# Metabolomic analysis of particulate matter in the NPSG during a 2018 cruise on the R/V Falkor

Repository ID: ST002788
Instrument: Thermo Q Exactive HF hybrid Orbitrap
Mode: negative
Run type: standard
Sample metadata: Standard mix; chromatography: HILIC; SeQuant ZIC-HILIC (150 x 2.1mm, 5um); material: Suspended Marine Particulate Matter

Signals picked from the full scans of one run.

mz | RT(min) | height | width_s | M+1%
205.108 | 2.22 | 1.0e5 | 7 | -
61.017 | 2.24 | 7.5e5 | 9 | -
257.140 | 2.24 | 1.3e5 | 43 | -
117.091 | 2.24 | 1.1e5 | 17 | -
80.011 | 2.24 | 1.1e5 | 5 | -
96.056 | 2.25 | 1.7e5 | 5 | -
133.984 | 2.25 | 1.6e5 | 40 | -
60.973 | 2.25 | 1.5e5 | 33 | -
131.070 | 2.25 | 1.5e5 | 14 | -
131.035 | 2.27 | 6.9e5 | 5 | -
157.051 | 2.27 | 6.4e5 | 4 | -
60.870 | 2.27 | 6.2e5 | 17 | -
134.035 | 2.27 | 6.1e5 | 4 | -
171.067 | 2.27 | 5.8e5 | 5 | -
118.040 | 2.27 | 5.6e5 | 4 | -
121.051 | 2.27 | 5.6e5 | 4 | -
133.051 | 2.27 | 5.5e5 | 6 | -
159.066 | 2.27 | 3.9e5 | 8 | -
189.077 | 2.27 | 3.7e5 | 5 | -
162.067 | 2.27 | 3.6e5 | 5 | -
144.056 | 2.27 | 3.5e5 | 3 | -
183.067 | 2.27 | 2.1e5 | 13 | -
149.046 | 2.27 | 1.8e5 | 16 | -
165.019 | 2.27 | 1.2e5 | 26 | -
138.019 | 2.27 | 1.0e5 | 31 | -
90.970 | 2.28 | 6.5e5 | 39 | -
132.983 | 2.28 | 6.0e5 | 28 | -
75.993 | 2.28 | 4.1e5 | 24 | -
233.103 | 2.28 | 2.5e5 | 15 | -
236.093 | 2.28 | 2.1e5 | 17 | -
249.098 | 2.28 | 1.1e5 | 26 | -
399.130 | 2.30 | 2.1e5 | 15 | -
161.081 | 2.31 | 5.6e5 | 38 | -
61.027 | 2.31 | 2.9e5 | 36 | -
60.967 | 2.33 | 6.7e5 | 13 | -
134.981 | 2.33 | 2.0e5 | 15 | -
134.960 | 2.33 | 1.2e5 | 11 | -
238.949 | 2.33 | 1.1e5 | 6 | -
190.974 | 2.34 | 1.7e5 | 18 | -
83.049 | 2.34 | 1.4e5 | 20 | -
60.957 | 2.36 | 2.8e5 | 29 | -
148.961 | 2.36 | 1.6e5 | 24 | -
61.011 | 2.42 | 1.6e5 | 8 | -
148.051 | 2.44 | 3.4e5 | 7 | -
108.019 | 2.44 | 1.7e5 | 8 | -
117.055 | 2.45 | 1.1e5 | 7 | -
80.916 | 2.45 | 1.1e5 | 19 | -
60.967 | 2.48 | 3.2e5 | 13 | -
331.177 | 2.50 | 1.0e5 | 9 | -
114.935 | 2.52 | 4.7e5 | 12 | -
227.312 | 2.53 | 1.9e5 | 13 | -
209.045 | 2.53 | 1.8e5 | 20 | -
102.055 | 2.53 | 1.3e5 | 17 | -
92.024 | 2.55 | 7.9e5 | 7 | -
68.013 | 2.55 | 7.5e5 | 6 | -
82.040 | 2.55 | 7.1e5 | 7 | -
82.029 | 2.55 | 7.0e5 | 7 | -
65.997 | 2.55 | 6.8e5 | 7 | -
99.019 | 2.55 | 3.5e5 | 9 | -
111.019 | 2.55 | 2.9e5 | 7 | -
110.035 | 2.56 | 4.9e5 | 9 | -
72.992 | 2.56 | 1.6e5 | 48 | -
190.073 | 2.59 | 2.2e5 | 5 | -
96.056 | 2.59 | 1.9e5 | 16 | -
241.084 | 2.59 | 1.4e5 | 23 | -
275.151 | 2.59 | 1.1e5 | 9 | -
200.173 | 2.59 | 1.1e5 | 8 | -
148.051 | 2.61 | 5.6e5 | 7 | -
134.035 | 2.61 | 5.4e5 | 8 | -
136.051 | 2.61 | 5.3e5 | 11 | -
150.066 | 2.61 | 5.2e5 | 5 | -
122.035 | 2.61 | 4.5e5 | 9 | -
138.066 | 2.61 | 3.0e5 | 10 | -
189.077 | 2.61 | 2.8e5 | 7 | -
61.009 | 2.61 | 2.0e5 | 33 | -
297.153 | 2.61 | 1.3e5 | 17 | -
130.040 | 2.62 | 7.3e5 | 7 | -
131.035 | 2.62 | 6.9e5 | 9 | -
171.067 | 2.62 | 6.7e5 | 6 | -
157.051 | 2.62 | 5.8e5 | 7 | -
147.067 | 2.62 | 4.3e5 | 17 | -
133.051 | 2.62 | 4.2e5 | 7 | -
146.072 | 2.62 | 3.6e5 | 12 | -
146.035 | 2.62 | 2.6e5 | 5 | -
90.009 | 2.62 | 2.3e5 | 5 | -
202.073 | 2.62 | 1.9e5 | 5 | -
315.146 | 2.62 | 1.7e5 | 30 | -
225.090 | 2.62 | 1.5e5 | 5 | -
101.023 | 2.62 | 1.3e5 | 15 | -
245.103 | 2.62 | 1.1e5 | 7 | -
180.958 | 2.64 | 1.7e5 | 40 | -
136.076 | 2.64 | 1.3e5 | 16 | -
60.870 | 2.65 | 7.4e5 | 14 | -
61.017 | 2.65 | 7.3e5 | 13 | -
60.967 | 2.65 | 5.9e5 | 12 | -
239.140 | 2.65 | 1.1e5 | 7 | -
215.165 | 2.65 | 1.1e5 | 10 | -
156.000 | 2.69 | 1.1e5 | 16 | -
148.051 | 2.70 | 7.8e5 | 5 | -
105.045 | 2.70 | 7.8e5 | 4 | -
65.997 | 2.70 | 7.8e5 | 5 | -
134.035 | 2.70 | 7.6e5 | 4 | -
123.055 | 2.70 | 7.0e5 | 4 | -
136.051 | 2.70 | 6.8e5 | 4 | -
121.051 | 2.70 | 6.7e5 | 5 | -
163.062 | 2.70 | 6.6e5 | 4 | -
150.066 | 2.70 | 6.4e5 | 4 | -
159.067 | 2.70 | 6.3e5 | 5 | -
186.078 | 2.70 | 6.3e5 | 5 | -
110.035 | 2.70 | 6.0e5 | 5 | -
157.051 | 2.70 | 6.0e5 | 4 | -
86.024 | 2.70 | 5.7e5 | 5 | -
125.035 | 2.70 | 5.4e5 | 27 | -
124.051 | 2.70 | 5.2e5 | 3 | -
111.055 | 2.70 | 5.0e5 | 5 | -
107.024 | 2.70 | 4.8e5 | 13 | -
122.035 | 2.70 | 4.8e5 | 4 | -
138.066 | 2.70 | 4.3e5 | 5 | -
95.024 | 2.70 | 4.3e5 | 16 | -
173.082 | 2.70 | 4.1e5 | 13 | -
93.008 | 2.70 | 3.5e5 | 4 | -
108.019 | 2.70 | 3.4e5 | 4 | -
99.019 | 2.70 | 3.3e5 | 5 | -
97.040 | 2.70 | 3.3e5 | 5 | -
121.040 | 2.70 | 3.1e5 | 10 | -
96.008 | 2.70 | 2.5e5 | 14 | -
60.979 | 2.70 | 1.5e5 | 24 | -
227.129 | 2.70 | 1.1e5 | 15 | -
114.935 | 2.72 | 4.4e5 | 10 | -
149.994 | 2.73 | 3.5e5 | 36 | -
172.976 | 2.73 | 1.9e5 | 42 | -
226.054 | 2.75 | 1.5e5 | 7 | -
60.967 | 2.76 | 4.6e5 | 7 | -
199.134 | 2.76 | 1.5e5 | 10 | -
146.024 | 2.76 | 1.3e5 | 12 | -
158.008 | 2.76 | 1.0e5 | 11 | -
92.049 | 2.76 | 9.9e4 | 8 | -
325.185 | 2.78 | 1.5e5 | 34 | -
89.023 | 2.78 | 1.1e5 | 61 | -
134.981 | 2.79 | 2.0e5 | 48 | -
229.108 | 2.79 | 1.6e5 | 5 | -
118.040 | 2.82 | 7.6e5 | 4 | -
148.051 | 2.82 | 6.4e5 | 5 | -
147.067 | 2.82 | 4.3e5 | 5 | -
114.019 | 2.82 | 3.1e5 | 10 | -
66.009 | 2.82 | 2.6e5 | 5 | -
137.035 | 2.82 | 2.2e5 | 19 | -
134.071 | 2.82 | 1.7e5 | 7 | -
152.046 | 2.82 | 1.4e5 | 8 | -
303.145 | 2.82 | 1.3e5 | 43 | -
74.024 | 2.82 | 1.3e5 | 8 | -
305.125 | 2.82 | 1.2e5 | 19 | -
124.051 | 2.84 | 3.3e5 | 7 | -
214.080 | 2.84 | 1.8e5 | 84 | -
121.028 | 2.85 | 3.1e5 | 26 | -
61.027 | 2.85 | 2.7e5 | 15 | -
60.870 | 2.88 | 6.2e5 | 14 | -
80.011 | 2.88 | 1.1e5 | 17 | -
329.161 | 2.88 | 1.0e5 | 12 | -
60.979 | 2.90 | 1.4e5 | 13 | -
133.984 | 2.90 | 1.1e5 | 5 | -
229.108 | 2.91 | 1.8e5 | 8 | -
61.027 | 2.93 | 2.7e5 | 12 | -
169.086 | 2.93 | 1.1e5 | 17 | -
171.067 | 2.96 | 5.1e5 | 4 | -
96.959 | 2.96 | 3.4e5 | 20 | -
133.059 | 2.96 | 1.1e5 | 5 | -
61.017 | 2.97 | 6.4e5 | 10 | -
118.040 | 2.97 | 5.0e5 | 20 | -
97.040 | 2.97 | 1.4e5 | 15 | -
140.010 | 2.97 | 1.1e5 | 7 | -
125.899 | 2.99 | 2.6e5 | 32 | -
227.202 | 2.99 | 1.9e5 | 37 | -
227.310 | 2.99 | 1.7e5 | 14 | -
331.140 | 2.99 | 1.1e5 | 13 | -
124.990 | 3.00 | 6.7e5 | 21 | -
65.013 | 3.00 | 6.2e5 | 6 | -
136.051 | 3.00 | 6.0e5 | 10 | -
92.024 | 3.00 | 5.4e5 | 6 | -
95.979 | 3.00 | 2.2e5 | 73 | -
157.015 | 3.00 | 1.6e5 | 27 | -
134.960 | 3.00 | 1.0e5 | 13 | -
127.896 | 3.00 | 1.0e5 | 25 | -
82.040 | 3.02 | 6.3e5 | 5 | -
172.976 | 3.02 | 1.7e5 | 37 | -
136.076 | 3.02 | 1.2e5 | 51 | -
115.932 | 3.02 | 1.2e5 | 14 | -
60.870 | 3.03 | 5.6e5 | 15 | -
130.930 | 3.03 | 3.0e5 | 19 | -
192.981 | 3.03 | 2.4e5 | 7 | -
152.046 | 3.03 | 1.4e5 | 19 | -
116.024 | 3.03 | 1.3e5 | 15 | -
224.878 | 3.03 | 1.2e5 | 13 | -
294.800 | 3.05 | 6.3e5 | 14 | -
212.835 | 3.05 | 5.4e5 | 18 | -
651.808 | 3.05 | 2.1e5 | 28 | -
519.768 | 3.05 | 1.7e5 | 15 | -
227.129 | 3.05 | 1.5e5 | 31 | -
241.108 | 3.05 | 1.2e5 | 15 | -
194.868 | 3.06 | 7.2e5 | 16 | -
